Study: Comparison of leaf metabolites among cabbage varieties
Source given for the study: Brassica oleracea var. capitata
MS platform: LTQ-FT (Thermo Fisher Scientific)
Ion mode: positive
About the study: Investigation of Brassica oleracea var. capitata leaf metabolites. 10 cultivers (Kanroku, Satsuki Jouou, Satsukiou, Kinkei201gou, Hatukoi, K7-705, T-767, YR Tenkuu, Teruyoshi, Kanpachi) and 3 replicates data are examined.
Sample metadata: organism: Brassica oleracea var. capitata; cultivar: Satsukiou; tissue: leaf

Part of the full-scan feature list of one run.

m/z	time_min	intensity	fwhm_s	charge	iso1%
400.124	18.57	5.4e4	5	-	-
497.111	18.57	4.6e4	7	-	-
387.128	18.57	3.2e4	8	-	-
224.185	18.57	2.0e4	27	-	-
811.440	18.57	8.5e3	17	-	-
388.254	18.59	2.5e4	7	-	-
223.518	18.59	9.8e3	26	-	-
472.202	18.62	3.2e4	7	-	-
382.029	18.62	1.7e4	26	-	-
376.043	18.66	3.9e4	7	-	-
877.144	18.66	3.4e4	9	-	-
199.558	18.66	3.2e4	10	-	-
957.151	18.66	3.0e4	9	-	-
199.561	18.66	2.7e4	10	-	-
877.174	18.66	2.7e4	9	-	-
479.064	18.66	2.0e4	10	-	-
501.060	18.66	2.0e4	12	-	-
424.120	18.66	1.9e4	9	-	-
199.559	18.66	1.8e4	12	-	-
249.206	18.66	1.8e4	12	-	-
1495.742	18.66	1.3e4	12	-	-
199.563	18.66	1.2e4	9	-	-
1119.658	18.66	9.8e3	20	-	-
248.056	18.66	9.7e3	9	-	-
549.042	18.69	2.3e4	9	-	-
574.024	18.69	2.3e4	10	-	-
248.053	18.69	2.2e4	10	-	-
1049.451	18.69	1.6e4	12	2	132
248.048	18.69	1.5e4	10	-	-
1104.378	18.69	1.4e4	12	-	-
224.185	18.69	1.3e4	27	-	-
248.050	18.69	1.0e4	12	-	-
1101.735	18.69	9.3e3	43	-	-
379.029	18.74	1.2e4	61	-	-
469.353	18.80	3.8e4	10	-	-
188.019	18.80	1.5e4	50	-	-
1102.621	18.80	9.1e3	119	-	-
369.116	18.85	3.6e4	10	-	-
188.016	18.88	1.7e4	53	-	-
610.273	18.88	1.4e4	21	-	-
607.264	18.88	1.3e4	75	-	-
369.109	18.91	1.4e4	9	-	-
387.119	18.94	1.4e4	14	-	-
198.185	18.97	1.4e4	16	-	-
294.263	18.97	1.2e4	24	-	-
309.997	19.00	9.9e3	20	-	-
570.217	19.03	2.5e4	22	-	-
376.042	19.08	3.4e4	19	-	-
142.097	19.10	9.7e3	19	-	-
469.353	19.13	4.2e4	17	-	-
378.018	19.13	8.8e3	21	-	-
381.035	19.16	2.8e4	30	-	-
663.185	19.16	2.3e4	7	-	-
304.634	19.16	1.4e4	41	-	-
117.590	19.20	9.4e3	41	-	-
224.185	19.23	1.7e4	21	-	-
266.232	19.26	4.3e4	66	-	-
610.273	19.26	1.6e4	32	-	-
1495.751	19.26	1.3e4	76	-	-
189.018	19.26	1.1e4	46	-	-
470.356	19.31	2.2e4	58	-	-
457.089	19.31	1.2e4	12	-	-
225.076	19.34	4.4e4	7	-	-
538.191	19.34	4.1e4	10	-	-
404.151	19.34	3.7e4	10	-	-
1003.474	19.34	2.3e4	8	2	85
995.401	19.34	2.2e4	8	-	-
382.028	19.37	1.7e4	14	-	-
304.646	19.37	8.8e3	17	-	-
404.227	19.40	2.8e4	7	-	-
404.162	19.40	1.6e4	14	-	-
142.097	19.40	1.1e4	16	-	-
199.029	19.40	9.0e3	51	-	-
387.197	19.46	5.5e4	8	-	-
387.191	19.46	3.9e4	8	-	-
515.223	19.46	2.3e4	6	-	-
382.029	19.46	2.0e4	27	-	-
469.353	19.49	5.2e4	22	-	-
308.000	19.49	1.1e4	29	-	-
189.019	19.49	9.3e3	10	-	-
189.015	19.54	1.2e4	41	-	-
1146.753	19.57	2.5e4	89	1	68
188.019	19.70	1.6e4	35	-	-
322.091	19.73	2.4e4	11	-	-
142.097	19.73	9.9e3	13	-	-
266.232	19.78	4.8e4	86	-	-
224.185	19.78	1.8e4	20	-	-
188.017	19.78	1.7e4	31	-	-
294.263	19.78	1.6e4	11	-	-
387.128	19.78	9.2e3	8	-	-
811.439	19.81	9.5e3	105	-	-
322.092	19.84	3.3e4	6	-	-
381.035	19.84	2.7e4	36	-	-
930.366	19.84	1.3e4	10	1	77
189.015	19.84	1.2e4	12	-	-
811.902	19.87	1.1e4	21	-	-
811.877	19.87	8.5e3	18	-	-
249.206	19.91	1.7e4	51	-	-
309.997	19.91	1.6e4	16	-	-
469.353	19.97	4.5e4	33	1	51
142.097	19.97	9.9e3	15	-	-
198.185	20.02	1.2e4	29	-	-
1104.704	20.02	9.3e3	18	-	-
378.039	20.05	4.1e4	98	-	-
382.029	20.12	1.7e4	27	-	-
339.107	20.18	3.3e4	9	-	-
380.039	20.18	1.2e4	24	-	-
117.590	20.18	9.7e3	23	-	-
224.185	20.21	1.6e4	18	-	-
541.281	20.30	2.1e4	36	-	-
188.020	20.30	1.5e4	25	-	-
607.264	20.30	1.1e4	34	-	-
249.206	20.39	1.7e4	30	-	-
772.266	20.43	5.8e4	9	-	-
189.017	20.43	1.0e4	68	-	-
380.037	20.43	1.0e4	8	-	-
399.122	20.46	5.3e4	10	-	-
496.105	20.46	4.6e4	10	-	-
513.131	20.46	2.6e4	8	-	-
625.275	20.46	2.0e4	149	-	-
382.029	20.46	1.6e4	12	-	-
341.132	20.46	1.5e4	12	-	-
309.997	20.46	1.0e4	9	-	-
142.097	20.46	1.0e4	32	-	-
251.083	20.50	3.1e4	8	-	-
251.080	20.50	1.9e4	8	-	-
294.264	20.50	1.1e4	20	-	-
266.231	20.53	1.4e4	40	-	-
235.176	20.56	5.0e4	45	-	-
382.029	20.56	2.0e4	16	-	-
469.353	20.60	5.0e4	64	-	-
381.035	20.60	2.4e4	12	-	-
189.019	20.60	8.9e3	12	-	-
309.997	20.63	1.1e4	28	-	-
308.000	20.66	1.4e4	16	-	-
1120.648	20.66	9.0e3	16	-	-
1132.738	20.69	9.8e3	20	-	-
543.128	20.74	1.7e4	10	-	-
512.126	20.74	1.6e4	7	-	-
188.019	20.80	1.7e4	75	-	-
198.185	20.80	1.2e4	12	-	-
324.206	20.80	1.2e4	31	-	-
812.420	20.80	1.1e4	41	-	-
308.000	20.83	1.3e4	11	-	-
551.853	20.86	2.0e4	17	-	-
308.111	20.93	2.2e4	9	-	-
294.264	20.98	1.1e4	84	-	-
198.185	20.98	1.1e4	13	-	-
325.139	21.00	3.0e4	6	-	-
381.035	21.00	3.0e4	25	-	-
439.144	21.00	2.4e4	6	-	-
495.114	21.00	1.9e4	27	-	-
473.201	21.00	1.8e4	6	-	-
223.513	21.00	1.1e4	39	-	-
1166.837	21.03	1.4e4	7	-	-
391.284	21.03	1.0e4	45	-	-
202.089	21.05	2.0e4	11	-	-
1000.003	21.05	1.9e4	7	-	-
188.016	21.05	1.7e4	73	-	-
224.185	21.05	1.3e4	10	-	-
811.878	21.05	8.9e3	84	-	-
1110.366	21.08	3.3e4	8	1	66
1000.433	21.08	2.4e4	7	-	-
308.000	21.08	1.3e4	35	-	-
811.902	21.08	1.1e4	23	-	-
249.206	21.11	1.7e4	20	-	-
369.118	21.14	2.4e4	8	-	-
381.035	21.14	2.4e4	12	-	-
142.097	21.14	1.2e4	13	-	-
202.087	21.14	1.0e4	12	-	-
309.997	21.19	1.2e4	21	-	-
235.176	21.22	5.5e4	31	-	-
640.285	21.25	8.6e3	38	-	-
188.016	21.28	1.9e4	22	-	-
304.634	21.28	1.8e4	118	-	-
304.646	21.28	9.5e3	15	-	-
624.268	21.31	5.2e4	19	-	-
737.228	21.31	4.0e4	11	-	-
1495.758	21.34	1.5e4	130	-	-
380.040	21.34	1.2e4	11	-	-
117.589	21.34	1.0e4	24	-	-
381.035	21.45	2.7e4	39	-	-
198.185	21.45	1.4e4	33	-	-
718.273	21.49	3.7e4	8	-	-
189.017	21.52	1.1e4	51	-	-
811.919	21.58	3.2e4	253	-	-
189.015	21.58	1.5e4	50	-	-
405.209	21.58	8.8e3	148	-	-
212.118	21.61	2.3e4	10	-	-
1139.651	21.61	1.9e4	123	-	-
446.291	21.61	1.2e4	16	-	-
309.997	21.61	1.0e4	36	-	-
551.351	21.69	2.7e4	12	-	-
117.589	21.69	1.0e4	47	-	-
198.185	21.69	8.9e3	31	-	-
324.206	21.72	1.0e4	32	-	-
758.250	21.75	5.7e4	8	1	35
517.154	21.75	5.3e4	8	-	-
493.117	21.79	1.6e4	47	-	-
308.000	21.79	1.3e4	18	-	-
224.185	21.85	1.4e4	35	-	-
249.206	21.90	2.1e4	34	-	-
117.590	21.90	9.5e3	29	-	-
142.097	21.93	1.1e4	37	-	-
551.351	21.96	2.3e4	27	2	67
382.029	21.96	2.1e4	45	-	-
308.000	22.03	1.4e4	25	-	-
834.909	22.03	9.5e3	23	-	-
381.035	22.06	2.6e4	13	-	-
378.039	22.09	4.4e4	117	-	-
380.038	22.09	1.3e4	20	-	-
188.020	22.09	1.2e4	19	-	-
189.017	22.09	1.0e4	35	-	-
612.288	22.09	9.4e3	67	-	-
382.029	22.14	2.3e4	27	-	-
812.421	22.17	1.2e4	20	-	-
811.900	22.17	9.2e3	56	-	-
610.274	22.21	1.9e4	123	-	-
164.020	22.24	1.9e4	10	-	-
142.097	22.24	1.0e4	14	-	-
223.513	22.24	1.0e4	54	-	-
188.016	22.27	1.8e4	23	-	-
188.019	22.27	1.7e4	74	-	-
819.414	22.27	1.1e4	23	-	-
117.589	22.27	9.4e3	62	-	-
249.206	22.30	1.8e4	20	-	-
405.200	22.30	8.9e3	145	-	-
198.185	22.38	1.2e4	30	-	-
541.280	22.42	1.7e4	74	-	-
697.233	22.45	4.9e4	8	-	-
441.102	22.45	3.8e4	6	-	-
938.329	22.45	3.2e4	8	-	-
1118.764	22.45	8.5e3	54	-	-
469.353	22.48	5.6e4	153	-	-
610.295	22.48	1.5e4	20	-	-
1140.654	22.51	1.6e4	77	-	-
380.037	22.54	1.4e4	13	-	-
142.097	22.54	8.9e3	16	-	-
726.359	22.58	2.1e4	35	-	-
1104.704	22.58	1.0e4	21	-	-
811.904	22.63	1.8e4	10	-	-
353.170	22.66	3.2e4	8	-	-
496.139	22.69	3.1e4	10	-	-
834.407	22.69	9.8e3	48	-	-
469.121	22.71	4.1e4	9	-	-
381.035	22.71	2.9e4	39	-	-
493.116	22.71	1.8e4	25	-	-
188.016	22.71	1.8e4	47	-	-
224.185	22.71	1.2e4	15	-	-
1121.731	22.74	1.2e4	93	-	-
810.453	22.74	9.3e3	128	-	-
612.289	22.77	1.3e4	23	-	-
378.039	22.80	4.1e4	36	-	-
781.329	22.80	1.7e4	11	-	-
640.286	22.80	8.4e3	9	-	-
324.126	22.84	4.4e4	8	-	-
142.097	22.84	9.0e3	26	-	-
641.270	22.87	1.6e4	42	-	-
628.202	22.90	1.8e4	8	-	-
249.206	22.90	1.6e4	36	-	-
391.284	22.90	1.2e4	86	-	-
628.226	22.90	1.2e4	10	-	-
914.318	22.92	1.4e4	10	1	48
153.047	22.92	1.4e4	11	-	-
189.018	22.92	1.2e4	23	-	-
500.176	22.92	1.1e4	10	-	-
117.590	22.92	1.0e4	70	-	-
153.049	22.92	9.2e3	7	-	-
314.107	22.92	8.9e3	7	-	-
716.230	22.95	2.2e4	8	-	-
962.959	22.95	1.7e4	10	2	114
308.000	22.95	1.6e4	60	-	-
914.348	22.95	1.3e4	11	1	42
394.102	22.95	1.0e4	6	-	-
1123.596	22.95	1.0e4	20	-	-
355.149	22.98	1.4e4	9	-	-
199.029	22.98	1.2e4	42	-	-
142.097	22.98	1.1e4	18	-	-
320.110	22.98	9.0e3	16	-	-
320.113	23.01	4.4e4	17	-	-
381.035	23.01	3.0e4	8	-	-
188.019	23.01	1.8e4	54	-	-
249.206	23.01	1.7e4	8	-	-
320.105	23.01	8.6e3	13	-	-
355.150	23.03	2.1e4	14	-	-
380.037	23.03	1.5e4	22	-	-
117.589	23.03	1.0e4	45	-	-
1102.624	23.08	9.7e3	15	-	-
494.116	23.11	3.2e4	7	-	-
377.046	23.11	8.8e3	12	-	-
198.185	23.14	8.7e3	15	-	-
665.207	23.17	3.7e4	7	-	-
495.114	23.17	1.9e4	21	-	-
249.206	23.20	1.8e4	9	-	-
493.117	23.20	1.6e4	15	-	-
117.590	23.20	1.1e4	57	-	-
1118.763	23.20	9.2e3	23	-	-
224.185	23.23	1.5e4	15	-	-
812.418	23.23	1.2e4	37	-	-
391.044	23.26	3.8e4	10	-	-
386.123	23.26	1.8e4	9	-	-
773.289	23.26	1.6e4	9	-	-
336.106	23.30	4.9e4	9	-	-
353.133	23.30	4.8e4	9	-	-
265.586	23.30	4.2e4	9	-	-
265.580	23.30	3.5e4	10	-	-
532.166	23.30	3.2e4	9	-	-
1363.510	23.30	2.9e4	9	1	66
265.582	23.30	2.2e4	9	-	-
1187.530	23.30	2.2e4	13	2	114
265.590	23.30	1.6e4	9	-	-
1495.767	23.30	1.5e4	126	-	-
541.280	23.33	2.0e4	22	-	-
142.097	23.33	1.2e4	28	-	-
189.017	23.36	1.3e4	21	-	-
469.347	23.36	8.6e3	22	-	-
944.382	23.39	2.8e4	10	1	60
713.135	23.39	1.7e4	7	-	-
198.185	23.42	1.5e4	21	-	-
235.185	23.42	1.3e4	27	-	-
526.142	23.45	5.1e4	10	-	-
612.288	23.45	1.1e4	33	-	-
378.039	23.48	4.5e4	40	-	-
382.029	23.48	1.9e4	10	-	-
1121.731	23.48	1.4e4	30	-	-
294.264	23.48	9.5e3	45	-	-
224.185	23.53	1.8e4	10	-	-
117.590	23.53	1.1e4	23	-	-
834.407	23.53	1.1e4	15	-	-
610.305	23.56	9.0e3	113	-	-
475.181	23.58	5.4e4	9	-	-
532.174	23.58	5.1e4	10	-	-
492.207	23.58	2.8e4	9	-	-
188.016	23.58	1.8e4	41	-	-
471.136	23.61	4.4e4	7	-	-
376.042	23.61	4.3e4	283	-	-
501.175	23.61	2.6e4	9	-	-
249.206	23.61	1.6e4	31	-	-
224.186	23.61	1.5e4	9	-	-
250.580	23.61	1.4e4	7	-	-
742.240	23.64	2.6e4	13	1	55
1333.499	23.64	1.7e4	9	1	89
250.576	23.64	1.1e4	7	-	-
723.212	23.75	4.0e4	8	-	-
324.207	23.75	1.1e4	70	-	-
294.264	23.75	9.3e3	8	-	-
223.513	23.78	9.3e3	44	-	-
559.363	23.78	9.0e3	121	-	-
198.185	23.81	1.3e4	18	-	-
1118.764	23.81	1.0e4	64	1	89
810.899	23.84	4.9e4	445	-	-
189.015	23.84	1.5e4	62	-	-
249.206	23.84	1.5e4	8	-	-
308.000	23.84	1.4e4	36	-	-
501.153	23.84	8.9e3	10	-	-
712.244	23.87	5.4e4	10	-	-
502.163	23.87	2.5e4	8	-	-
199.029	23.87	1.0e4	32	-	-
381.035	23.91	2.9e4	51	-	-
267.236	23.91	9.3e3	19	-	-
249.206	23.94	1.6e4	10	-	-
727.362	23.94	1.3e4	16	-	-
1121.731	24.01	1.3e4	16	-	-
612.289	24.01	8.8e3	20	-	-
266.232	24.05	5.3e4	148	-	-
772.228	24.05	1.3e4	9	-	-
772.251	24.05	9.9e3	9	-	-
188.021	24.05	9.7e3	60	-	-
1132.739	24.05	9.4e3	28	-	-
772.266	24.08	5.5e4	9	1	39
541.280	24.08	1.8e4	11	-	-
223.512	24.08	1.2e4	84	-	-
551.351	24.11	2.8e4	41	-	-
188.017	24.11	1.8e4	18	-	-
304.646	24.11	9.1e3	20	-	-
381.035	24.14	3.2e4	9	-	-
495.114	24.14	1.6e4	54	-	-
1104.704	24.14	9.3e3	21	-	-
142.097	24.14	9.2e3	16	-	-
382.029	24.17	2.4e4	44	-	-
810.955	24.17	9.1e3	78	-	-
474.233	24.22	2.9e4	7	-	-
249.206	24.22	2.1e4	12	-	-
189.018	24.25	1.1e4	58	-	-
612.289	24.25	8.5e3	20	-	-
381.035	24.28	3.3e4	14	-	-
903.292	24.28	2.7e4	8	-	-
249.206	24.28	2.0e4	19	-	-
188.020	24.31	1.6e4	10	-	-
267.236	24.31	9.4e3	23	-	-
198.185	24.35	1.2e4	18	-	-
501.160	24.38	3.3e4	9	-	-
1102.619	24.38	1.1e4	18	-	-
224.185	24.41	2.0e4	39	-	-
1146.752	24.46	2.0e4	59	-	-
501.093	24.49	3.0e4	6	-	-
1132.738	24.49	9.0e3	11	-	-
469.347	24.49	8.9e3	48	-	-
457.290	24.52	5.7e4	8	-	-
381.035	24.52	3.3e4	41	-	-
